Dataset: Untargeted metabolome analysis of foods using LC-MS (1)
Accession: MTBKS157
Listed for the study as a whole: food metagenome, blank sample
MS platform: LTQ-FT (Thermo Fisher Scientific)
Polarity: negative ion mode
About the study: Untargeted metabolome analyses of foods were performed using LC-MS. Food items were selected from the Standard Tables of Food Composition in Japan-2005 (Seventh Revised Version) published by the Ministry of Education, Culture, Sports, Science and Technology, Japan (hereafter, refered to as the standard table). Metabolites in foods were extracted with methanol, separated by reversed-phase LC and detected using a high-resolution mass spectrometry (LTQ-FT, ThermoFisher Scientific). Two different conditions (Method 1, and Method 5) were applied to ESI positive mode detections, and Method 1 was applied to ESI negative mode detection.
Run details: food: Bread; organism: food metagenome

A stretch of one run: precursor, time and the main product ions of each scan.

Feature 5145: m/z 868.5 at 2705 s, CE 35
571.4 | 35
693.5 | 41
794.5 | 153
806.5 | 79
824.5 | 1000
838.4 | 431
846.0 | 31
846.6 | 35
850.5 | 86

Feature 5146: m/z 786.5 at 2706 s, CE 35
281.2 | 59
283.4 | 140
415.2 | 50
417.2 | 89
418.3 | 81
419.3 | 118
420.3 | 83
435.2 | 32
625.2 | 34
699.5 | 1000
700.5 | 919
735.9 | 31
742.0 | 73
778.0 | 37

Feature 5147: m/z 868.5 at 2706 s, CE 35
469.4 | 30
527.4 | 57
528.3 | 52
554.4 | 30
571.2 | 65
686.4 | 53
693.4 | 37
694.6 | 69
794.6 | 87
795.7 | 158
806.5 | 53
807.6 | 49
824.5 | 694
825.5 | 1000
833.4 | 75
838.6 | 229
839.5 | 494
847.3 | 182
848.0 | 141
850.3 | 59
851.4 | 151
854.4 | 71
855.1 | 55

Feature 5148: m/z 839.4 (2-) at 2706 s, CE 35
369.3 | 66
631.8 | 110
646.1 | 32
666.4 | 43
724.0 | 59
732.3 | 63
732.9 | 54
751.6 | 47
756.5 | 50
766.2 | 31
774.2 | 50
782.2 | 89
794.9 | 32
798.1 | 51
806.9 | 170
807.7 | 126
808.8 | 363
813.1 | 90
815.7 | 605
816.7 | 97
819.0 | 41
822.1 | 1000
824.7 | 420
830.9 | 103
1263.5 | 52
1264.7 | 104
1273.9 | 36
1274.8 | 34
1291.5 | 92
1292.6 | 54

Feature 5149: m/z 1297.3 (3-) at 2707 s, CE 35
912.5 | 71
1083.0 | 50
1104.5 | 35
1177.2 | 54
1194.7 | 37
1206.3 | 56
1215.3 | 31
1218.1 | 63
1222.9 | 143
1227.0 | 76
1228.4 | 94
1231.2 | 38
1233.1 | 84
1237.1 | 153
1243.0 | 1000
1243.9 | 65
1245.8 | 40
1250.9 | 266
1252.5 | 139
1255.2 | 31
1256.7 | 53
1257.4 | 243
1261.1 | 279
1265.3 | 60
1267.0 | 417
1271.0 | 210
1272.6 | 60
1274.7 | 35
1276.5 | 204
1277.3 | 55
1278.7 | 63
1282.4 | 43
1412.1 | 82
1979.9 | 39

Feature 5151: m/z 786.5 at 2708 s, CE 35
281.3 | 36
283.4 | 53
417.3 | 117
419.3 | 101
437.3 | 53
699.5 | 1000
777.0 | 34

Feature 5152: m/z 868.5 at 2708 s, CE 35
527.4 | 68
571.3 | 56
794.5 | 132
806.5 | 118
824.5 | 1000
837.8 | 92
838.6 | 286
850.4 | 144

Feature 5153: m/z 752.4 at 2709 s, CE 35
353.3 | 127
450.3 | 40
606.4 | 46
623.4 | 1000
708.0 | 45
710.5 | 35
734.0 | 46
735.5 | 68

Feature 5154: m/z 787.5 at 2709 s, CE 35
281.1 | 60
283.3 | 46
284.2 | 65
415.3 | 37
416.6 | 44
417.4 | 51
418.4 | 47
419.4 | 126
420.4 | 86
437.4 | 66
699.4 | 1000
700.5 | 743
729.9 | 32
765.0 | 65
769.2 | 36

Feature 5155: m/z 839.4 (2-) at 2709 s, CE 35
369.3 | 55
631.6 | 293
666.9 | 52
719.0 | 73
724.4 | 49
732.7 | 281
752.5 | 77
756.8 | 44
759.1 | 60
763.2 | 44
773.9 | 152
774.8 | 74
782.6 | 123
795.7 | 55
798.3 | 139
806.9 | 202
807.7 | 122
808.7 | 452
809.6 | 83
813.2 | 169
815.4 | 335
816.1 | 447
816.8 | 70
818.1 | 78
818.9 | 103
819.7 | 50
821.9 | 1000
822.6 | 683
824.7 | 654
825.4 | 112
831.1 | 48
1245.8 | 48
1263.5 | 125
1264.8 | 45
1291.8 | 54
1350.8 | 45

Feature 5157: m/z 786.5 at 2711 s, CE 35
281.2 | 47
283.3 | 52
417.3 | 89
419.4 | 87
437.3 | 31
699.4 | 1000
777.1 | 53

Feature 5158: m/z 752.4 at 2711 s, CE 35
353.2 | 127
450.4 | 31
623.5 | 1000
710.6 | 68
729.9 | 38
734.3 | 36
735.5 | 68

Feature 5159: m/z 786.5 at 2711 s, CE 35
279.3 | 33
281.4 | 73
283.3 | 44
417.4 | 120
418.6 | 110
419.4 | 181
420.4 | 70
435.4 | 48
699.4 | 997
700.5 | 1000
769.4 | 35
776.9 | 36

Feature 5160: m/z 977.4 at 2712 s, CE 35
293.2 | 42
311.5 | 101
330.3 | 102
383.3 | 62
473.4 | 90
491.6 | 165
497.2 | 48
545.3 | 122
592.7 | 44
617.5 | 40
635.4 | 173
653.4 | 367
654.0 | 79
673.3 | 58
678.5 | 54
731.4 | 38
780.9 | 43
797.4 | 525
798.9 | 117
815.5 | 262
858.9 | 48
894.4 | 70
895.8 | 54
904.8 | 52
924.1 | 51
932.1 | 80
933.3 | 59
933.9 | 66
936.9 | 41
952.7 | 314
953.7 | 70
955.0 | 87
958.9 | 329
959.6 | 1000
960.5 | 188
961.9 | 150

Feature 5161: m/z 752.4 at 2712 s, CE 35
353.3 | 149
354.3 | 41
451.4 | 37
563.4 | 67
603.2 | 88
606.6 | 36
607.4 | 37
623.4 | 874
624.4 | 1000
664.4 | 34
686.9 | 40
708.9 | 67
709.6 | 40
710.6 | 31
711.4 | 90
731.4 | 102
735.4 | 108
736.5 | 72

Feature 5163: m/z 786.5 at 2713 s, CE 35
281.3 | 56
283.4 | 50
417.2 | 138
419.2 | 66
437.4 | 38
699.4 | 1000
768.5 | 32

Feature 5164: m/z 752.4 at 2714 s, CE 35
353.3 | 134
450.5 | 62
581.5 | 32
623.5 | 1000
685.8 | 107
707.6 | 71
708.4 | 54
710.5 | 53
730.0 | 131
734.3 | 64
735.4 | 83

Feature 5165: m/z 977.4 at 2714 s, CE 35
293.1 | 74
311.4 | 55
383.3 | 43
406.2 | 35
617.4 | 81
635.4 | 227
636.5 | 86
653.3 | 357
654.4 | 63
779.4 | 42
797.6 | 252
815.5 | 433
816.7 | 31
881.3 | 32
888.1 | 64
929.5 | 41
932.3 | 34
933.5 | 100
936.9 | 34
946.6 | 38
959.5 | 1000
960.4 | 112
962.2 | 131
963.0 | 84

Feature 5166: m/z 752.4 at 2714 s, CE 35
335.7 | 31
353.2 | 176
354.4 | 47
450.4 | 32
607.4 | 39
623.4 | 361
624.6 | 1000
664.4 | 34
686.0 | 34
687.1 | 138
692.6 | 45
708.9 | 210
713.9 | 43
731.2 | 69
736.4 | 54

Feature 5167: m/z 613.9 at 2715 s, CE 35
252.3 | 153
325.4 | 64
326.3 | 57
357.6 | 48
370.2 | 113
388.2 | 97
425.3 | 88
436.0 | 70
451.3 | 104
470.5 | 174
471.3 | 113
473.1 | 350
473.9 | 221
483.6 | 130
485.0 | 86
493.3 | 66
497.5 | 92
500.6 | 225
515.4 | 88
518.9 | 91
521.2 | 262
522.4 | 333
528.5 | 126
533.1 | 122
534.5 | 65
535.5 | 64
553.4 | 258
567.4 | 220
568.3 | 229
569.3 | 1000
570.1 | 108
570.7 | 165
577.3 | 681
594.9 | 352
595.5 | 144
596.4 | 608

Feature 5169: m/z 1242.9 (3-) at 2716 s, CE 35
750.6 | 50
891.0 | 44
927.5 | 47
933.9 | 42
970.0 | 99
989.3 | 59
1092.1 | 63
1123.9 | 44
1184.2 | 61
1194.0 | 71
1196.7 | 104
1197.5 | 55
1204.2 | 108
1206.7 | 107
1207.6 | 90
1211.8 | 70
1212.5 | 84
1213.9 | 55
1217.3 | 75
1218.6 | 402
1219.3 | 96
1222.7 | 875
1225.7 | 42
1227.2 | 104
1227.8 | 81
1228.5 | 1000
1229.1 | 127
1255.1 | 66
1333.6 | 84
1341.9 | 60
1390.4 | 40
1399.5 | 43
1412.6 | 68
1501.6 | 103
1830.4 | 55
1860.9 | 39

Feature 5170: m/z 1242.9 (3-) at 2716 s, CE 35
750.7 | 72
904.4 | 39
1091.5 | 80
1113.4 | 130
1193.5 | 54
1197.6 | 31
1199.4 | 34
1207.7 | 152
1210.4 | 50
1212.3 | 146
1213.8 | 302
1215.0 | 34
1216.5 | 140
1218.4 | 128
1221.3 | 47
1222.4 | 550
1227.2 | 150
1227.8 | 39
1228.5 | 1000
1412.0 | 47
1501.6 | 41

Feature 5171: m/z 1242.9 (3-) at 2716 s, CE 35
729.0 | 50
750.6 | 64
904.3 | 53
961.5 | 62
1091.8 | 52
1113.5 | 137
1114.4 | 83
1192.6 | 84
1193.6 | 44
1198.0 | 79
1199.1 | 43
1202.1 | 58
1202.8 | 38
1203.7 | 61
1204.5 | 34
1206.5 | 59
1207.5 | 91
1208.3 | 330
1211.5 | 40
1212.5 | 169
1213.6 | 441
1214.4 | 284
1216.6 | 199
1217.4 | 86
1218.3 | 78
1218.9 | 261
1221.2 | 84
1222.4 | 606
1223.0 | 808
1225.6 | 44
1227.2 | 290
1228.4 | 1000
1229.0 | 981
1412.3 | 58
1501.5 | 49
1987.5 | 71

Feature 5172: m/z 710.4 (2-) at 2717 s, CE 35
509.9 | 238
510.5 | 138
589.5 | 78
649.9 | 33
672.2 | 102
673.7 | 209
679.7 | 214
688.7 | 1000
692.5 | 66
695.7 | 390
701.4 | 100
1020.5 | 59
1021.5 | 36
1064.7 | 39

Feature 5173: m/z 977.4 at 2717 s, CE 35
311.3 | 139
329.2 | 91
383.4 | 107
442.5 | 109
455.5 | 139
469.3 | 118
473.4 | 104
491.2 | 56
557.2 | 68
635.3 | 249
653.4 | 388
773.9 | 80
779.6 | 70
797.5 | 685
803.4 | 89
815.4 | 379
816.6 | 59
825.4 | 96
828.0 | 163
830.7 | 153
831.8 | 126
833.3 | 142
835.7 | 46
846.9 | 283
862.7 | 56
879.5 | 91
899.5 | 48
912.0 | 103
917.0 | 82
932.3 | 191
933.6 | 139
956.3 | 45
959.3 | 1000
960.0 | 148
960.8 | 281
977.7 | 44

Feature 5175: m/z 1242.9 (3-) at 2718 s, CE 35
750.4 | 36
1091.5 | 61
1113.8 | 59
1193.4 | 35
1197.9 | 32
1199.3 | 51
1203.8 | 69
1206.2 | 35
1207.3 | 55
1208.1 | 197
1212.7 | 115
1214.0 | 306
1214.9 | 42
1216.7 | 205
1218.6 | 209
1221.6 | 79
1222.7 | 650
1227.3 | 143
1228.6 | 1000
1411.8 | 32
1501.6 | 43
1982.0 | 66

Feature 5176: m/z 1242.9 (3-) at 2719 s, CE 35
750.5 | 50
912.6 | 42
1091.4 | 35
1113.7 | 91
1197.8 | 46
1199.3 | 42
1201.6 | 40
1206.5 | 36
1207.9 | 149
1212.5 | 158
1213.9 | 274
1216.5 | 142
1218.5 | 145
1221.0 | 35
1222.0 | 80
1222.7 | 532
1226.9 | 102
1228.4 | 1000
1501.5 | 39

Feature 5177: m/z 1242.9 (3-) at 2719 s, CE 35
750.6 | 56
1091.7 | 38
1113.4 | 86
1114.2 | 43
1198.2 | 58
1202.0 | 35
1204.2 | 52
1207.8 | 108
1208.5 | 118
1212.4 | 112
1213.3 | 91
1214.2 | 268
1216.3 | 40
1217.1 | 102
1218.4 | 88
1219.0 | 108
1221.6 | 61
1222.4 | 263
1223.0 | 501
1227.3 | 147
1228.1 | 163
1228.8 | 1000
1412.4 | 57
1888.9 | 31
1952.7 | 69

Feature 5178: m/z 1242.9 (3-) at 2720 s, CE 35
750.5 | 43
799.5 | 41
904.3 | 31
912.4 | 68
961.6 | 45
1016.4 | 34
1091.3 | 55
1092.0 | 37
1113.2 | 76
1113.8 | 119
1129.3 | 37
1193.4 | 64
1197.7 | 43
1199.2 | 52
1206.5 | 53
1207.6 | 190
1208.5 | 35
1210.2 | 40
1212.3 | 219
1213.6 | 524
1214.6 | 80
1216.1 | 91
1217.0 | 66
1218.3 | 196
1221.3 | 55
1222.3 | 833
1223.1 | 49
1224.9 | 52
1227.1 | 157
1228.3 | 1000
1281.4 | 43
1382.2 | 31
1390.1 | 81
1420.4 | 42
1501.4 | 48
1942.6 | 67

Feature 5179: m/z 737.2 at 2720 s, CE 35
341.5 | 31
344.1 | 31
424.3 | 99
692.3 | 105
693.2 | 33
705.4 | 193
706.2 | 116
707.2 | 34
713.0 | 49
715.1 | 71
718.3 | 48
719.1 | 57
721.7 | 142
722.5 | 36
727.7 | 1000
728.5 | 142

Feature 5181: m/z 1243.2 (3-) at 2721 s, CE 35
750.5 | 35
1091.4 | 42
1113.5 | 138
1192.9 | 33
1197.3 | 47
1198.0 | 30
1199.3 | 35
1202.0 | 71
1203.7 | 77
1207.9 | 206
1212.4 | 176
1213.8 | 376
1216.5 | 161
1218.6 | 211
1221.3 | 48
1222.5 | 689
1227.1 | 136
1228.4 | 1000
1229.1 | 38
1501.7 | 34
1980.7 | 237

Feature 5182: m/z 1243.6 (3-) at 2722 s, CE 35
750.7 | 62
1091.5 | 56
1113.5 | 135
1197.8 | 34
1198.9 | 41
1203.9 | 54
1206.5 | 42
1208.0 | 167
1212.6 | 113
1214.0 | 325
1215.0 | 41
1216.8 | 170
1218.5 | 201
1221.3 | 45
1222.6 | 779
1227.2 | 135
1228.6 | 1000
1412.3 | 44
1501.6 | 30

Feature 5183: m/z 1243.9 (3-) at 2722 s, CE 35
751.2 | 30
1091.3 | 41
1092.2 | 34
1113.4 | 101
1114.2 | 61
1193.6 | 32
1198.6 | 31
1204.0 | 53
1206.5 | 30
1208.0 | 158
1208.7 | 57
1212.6 | 160
1213.8 | 226
1214.4 | 151
1216.4 | 63
1217.1 | 94
1218.7 | 191
1221.3 | 40
1222.3 | 242
1223.0 | 498
1225.8 | 42
1227.3 | 152
1228.7 | 1000
1390.5 | 33
1412.5 | 37
1501.7 | 45

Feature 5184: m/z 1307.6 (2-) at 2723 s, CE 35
927.4 | 48
985.4 | 36
1006.0 | 32
1045.6 | 40
1054.5 | 31
1090.3 | 43
1177.9 | 33
1184.1 | 71
1197.3 | 97
1199.6 | 70
1200.4 | 35
1201.7 | 117
1206.2 | 275
1208.7 | 309
1214.5 | 65
1215.2 | 117
1223.7 | 1000
1252.9 | 32
1261.9 | 61
1263.6 | 34
1268.8 | 43
1270.8 | 50
1274.9 | 65
1276.4 | 68
1277.2 | 47
1280.9 | 48
1283.8 | 387
1285.8 | 258
1289.9 | 138
1290.7 | 32
1292.6 | 91
1385.5 | 48
1524.5 | 44
1687.6 | 78
1984.4 | 195
1985.1 | 43

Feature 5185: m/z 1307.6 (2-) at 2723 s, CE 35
927.5 | 60
985.6 | 37
1006.1 | 46
1046.3 | 39
1089.5 | 37
1090.6 | 48
1184.4 | 54
1186.9 | 70
1191.4 | 71
1193.0 | 44
1197.8 | 113
1199.8 | 72
1201.9 | 93
1202.6 | 66
1205.9 | 62
1206.6 | 263
1209.0 | 323
1212.4 | 36
1214.9 | 203
1215.7 | 142
1223.5 | 239
1224.2 | 1000
1262.3 | 51
1268.3 | 52
1271.2 | 87
1274.9 | 72
1277.3 | 162
1284.2 | 454
1285.4 | 37
1286.1 | 285
1286.8 | 48
1290.2 | 234
1293.0 | 108
1525.5 | 41
1687.6 | 54
1688.6 | 106

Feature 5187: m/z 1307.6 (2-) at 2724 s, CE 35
927.5 | 59
1054.6 | 44
1090.4 | 38
1170.1 | 40
1184.1 | 30
1186.8 | 40
1192.7 | 48
1197.1 | 47
1199.9 | 72
1201.6 | 87
1202.2 | 46
1206.2 | 268
1208.8 | 256
1214.8 | 185
1223.8 | 1000
1262.0 | 74
1267.5 | 38
1268.4 | 35
1270.9 | 95
1274.7 | 76
1276.8 | 86
1277.8 | 38
1283.5 | 142
1284.2 | 149
1285.8 | 177
1289.8 | 146
1292.8 | 108
1524.6 | 39
1687.6 | 80
1688.7 | 36

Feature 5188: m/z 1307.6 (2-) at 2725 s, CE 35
927.5 | 76
985.4 | 76
1045.5 | 35
1046.5 | 33
1090.5 | 46
1170.4 | 43
1199.8 | 83
1201.5 | 200
1206.0 | 171
1208.6 | 290
1214.5 | 123
1215.1 | 42
1223.5 | 1000
1241.0 | 33
1261.7 | 86
1263.6 | 54
1270.6 | 51
1271.9 | 69
1274.8 | 37
1276.6 | 150
1283.7 | 348
1285.7 | 146
1289.5 | 122
1292.6 | 83
1385.5 | 43
1524.7 | 48
1563.7 | 30
1687.6 | 72

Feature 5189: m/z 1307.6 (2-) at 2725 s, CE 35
927.5 | 82
985.5 | 44
1055.0 | 70
1090.4 | 54
1182.4 | 41
1183.7 | 38
1186.7 | 39
1197.7 | 59
1200.0 | 68
1201.7 | 63
1202.4 | 111
1206.3 | 297
1207.1 | 65
1208.9 | 308
1209.6 | 44
1214.7 | 174
1215.5 | 140
1223.9 | 1000
1224.6 | 145
1262.0 | 54
1263.5 | 49
1268.5 | 36
1270.8 | 86
1274.9 | 47
1276.5 | 73
1277.3 | 146
1281.1 | 37
1283.8 | 232
1284.5 | 116
1285.8 | 238
1286.6 | 43
1289.8 | 124
1290.7 | 53
1292.9 | 132
1687.7 | 51
1688.7 | 50

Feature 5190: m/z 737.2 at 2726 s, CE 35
274.9 | 83
380.4 | 90
424.3 | 39
425.3 | 119
515.2 | 42
517.5 | 37
531.3 | 39
544.3 | 63
553.2 | 57
574.8 | 73
625.8 | 61
646.3 | 86
659.6 | 71
662.3 | 31
692.1 | 150
693.8 | 66
701.2 | 30
705.8 | 90
714.4 | 224
716.6 | 125
718.4 | 180
719.1 | 334
720.3 | 35
721.4 | 162
722.0 | 57
727.4 | 1000
728.0 | 401
728.7 | 58

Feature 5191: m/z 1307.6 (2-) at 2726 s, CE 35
927.5 | 49
1184.8 | 45
1194.7 | 33
1197.8 | 51
1198.7 | 31
1200.7 | 80
1202.6 | 60
1206.9 | 155
1207.7 | 38
1209.5 | 234
1215.7 | 92
1224.5 | 1000
1262.7 | 44
1264.2 | 42
1269.5 | 37
1271.7 | 35
1276.1 | 72
1277.7 | 127
1278.4 | 31
1284.6 | 273
1285.8 | 39
1286.7 | 134
1290.8 | 91
1293.5 | 69
1688.6 | 46
1997.0 | 347
1999.4 | 187
